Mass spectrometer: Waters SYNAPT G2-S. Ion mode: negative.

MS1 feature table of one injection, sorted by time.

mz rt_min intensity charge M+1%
437.221 8.90 4.4e2 - -
145.930 8.90 2.4e2 - -
473.281 8.96 8.5e2 1 41
309.173 8.96 7.4e2 - -
305.174 8.96 6.2e2 - -
489.276 8.96 5.9e2 - -
354.827 8.96 3.0e2 - -
217.853 8.96 2.4e2 - -
395.246 9.04 4.0e2 - -
330.898 9.04 3.0e2 - -
356.822 9.04 2.2e2 - -
353.200 9.09 2.1e2 - -
195.906 9.23 4.4e2 - -
365.231 9.29 2.4e2 - -
187.007 9.37 1.7e3 - -
328.902 9.37 6.1e2 - -
309.152 9.37 3.6e2 - -
756.644 9.37 2.3e2 - -
191.020 9.37 1.8e2 - -
394.889 9.43 6.3e2 - -
326.902 9.43 6.1e2 - -
546.833 9.43 4.9e2 - -
177.903 9.43 4.7e2 - -
846.706 9.43 3.7e2 - -
272.818 9.43 2.5e2 - -
256.846 9.51 1.4e3 - -
338.760 9.51 6.2e2 - -
332.843 9.51 5.8e2 - -
300.810 9.51 5.8e2 - -
184.916 9.51 5.1e2 - -
272.884 9.51 4.8e2 - -
138.910 9.51 4.1e2 - -
436.783 9.51 3.4e2 - -
834.759 9.51 3.2e2 - -
848.716 9.51 2.9e2 - -
818.782 9.51 2.9e2 - -
326.187 9.51 2.8e2 - -
774.722 9.51 2.7e2 - -
444.888 9.51 2.6e2 - -
724.870 9.51 2.5e2 - -
810.670 9.51 2.5e2 - -
842.694 9.51 2.4e2 - -
318.873 9.51 2.0e2 - -
199.851 9.56 1.1e3 - -
410.860 9.56 9.3e2 - -
426.833 9.56 8.7e2 - -
478.846 9.56 8.5e2 - -
630.793 9.56 6.7e2 - -
562.808 9.56 6.2e2 - -
814.685 9.56 5.0e2 - -
190.928 9.56 4.7e2 - -
257.846 9.56 4.1e2 - -
101.941 9.56 4.1e2 - -
258.915 9.56 4.0e2 - -
614.820 9.56 3.7e2 - -
400.831 9.56 3.7e2 - -
384.769 9.56 3.7e2 - -
788.686 9.56 3.6e2 - -
772.712 9.56 3.5e2 - -
176.895 9.56 3.4e2 - -
824.644 9.56 3.2e2 - -
720.700 9.56 2.9e2 - -
228.902 9.56 2.9e2 - -
756.742 9.56 2.9e2 - -
536.717 9.56 2.7e2 - -
128.960 9.56 2.6e2 - -
263.102 9.56 2.6e2 - -
165.042 9.56 2.6e2 - -
134.061 9.56 2.5e2 - -
794.713 9.56 2.3e2 - -
239.067 9.56 2.1e2 - -
342.872 9.62 1.8e3 1 18
431.191 9.62 1.7e3 1 46
114.934 9.62 1.4e3 - -
102.957 9.62 1.4e3 - -
494.820 9.62 7.1e2 - -
271.227 9.62 7.0e2 - -
442.806 9.62 6.7e2 - -
824.723 9.62 4.5e2 - -
646.765 9.62 4.1e2 - -
678.713 9.62 3.5e2 - -
400.740 9.62 3.4e2 - -
628.788 9.62 3.0e2 - -
296.793 9.62 2.9e2 - -
214.858 9.62 2.8e2 - -
207.898 9.62 2.6e2 - -
196.024 9.62 2.6e2 - -
604.793 9.62 2.0e2 - -
374.811 9.70 9.4e2 - -
798.717 9.70 6.5e2 1 39
782.741 9.70 6.5e2 - -
740.843 9.70 5.8e2 - -
578.779 9.70 5.6e2 - -
730.723 9.70 5.3e2 - -
307.822 9.70 4.8e2 - -
390.877 9.70 4.8e2 - -
378.752 9.70 3.9e2 - -
284.840 9.70 3.8e2 - -
528.853 9.70 3.7e2 - -
280.830 9.70 3.6e2 - -
